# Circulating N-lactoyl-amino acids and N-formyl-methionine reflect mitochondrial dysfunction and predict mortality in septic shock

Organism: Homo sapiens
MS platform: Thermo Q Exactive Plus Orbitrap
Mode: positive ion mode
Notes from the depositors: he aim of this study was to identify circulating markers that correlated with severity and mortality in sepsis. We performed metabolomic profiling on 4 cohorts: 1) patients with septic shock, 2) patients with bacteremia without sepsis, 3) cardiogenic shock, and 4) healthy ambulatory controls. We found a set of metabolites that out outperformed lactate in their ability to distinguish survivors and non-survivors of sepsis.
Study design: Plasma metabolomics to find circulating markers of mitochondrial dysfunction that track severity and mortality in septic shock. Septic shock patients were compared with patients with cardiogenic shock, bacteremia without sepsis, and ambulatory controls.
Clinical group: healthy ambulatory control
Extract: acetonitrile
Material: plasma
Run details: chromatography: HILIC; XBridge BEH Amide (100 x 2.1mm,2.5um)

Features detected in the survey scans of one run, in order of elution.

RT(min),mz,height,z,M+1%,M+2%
5.93,634.974,3.5e5,-,-,-
5.93,839.983,3.5e5,-,-,-
5.93,730.980,3.2e5,-,-,-
5.93,84.556,3.0e5,-,-,-
5.93,268.849,2.9e5,-,-,-
5.93,123.053,2.9e5,-,-,-
5.93,128.947,2.8e5,-,-,-
5.93,186.978,2.3e5,-,-,-
5.93,648.977,2.1e5,-,-,-
5.93,523.950,1.8e5,-,-,-
5.95,128.948,8.6e5,-,-,-
5.95,364.046,7.4e5,-,-,-
5.95,446.049,3.5e5,-,-,-
5.95,268.953,3.4e5,-,-,-
5.95,511.970,3.3e5,-,-,-
5.95,226.976,3.1e5,-,-,-
5.95,528.053,3.0e5,-,-,-
5.95,351.030,2.7e5,-,-,-
5.95,610.055,2.6e5,-,-,-
5.95,187.023,2.6e5,-,-,-
5.96,282.043,8.7e5,-,-,-
5.96,481.035,6.3e5,-,-,-
5.96,110.071,4.7e5,-,-,-
5.96,727.043,2.0e5,-,-,-
5.98,314.020,8.2e5,-,-,-
5.98,399.032,6.6e5,-,-,-
5.98,563.038,5.1e5,-,-,-
5.98,257.009,4.9e5,-,-,-
5.98,422.994,3.4e5,-,-,-
5.98,396.022,3.3e5,-,-,-
5.98,106.050,3.2e5,-,-,-
5.98,175.006,3.0e5,-,-,-
5.98,504.997,2.4e5,-,-,-
5.98,551.002,1.8e5,-,-,-
6.00,104.956,5.6e5,-,-,-
6.00,340.991,5.3e5,-,-,-
6.00,232.017,4.7e5,-,-,-
6.00,645.040,3.1e5,-,-,-
6.00,478.026,2.7e5,-,-,-
6.00,586.999,2.7e5,-,-,-
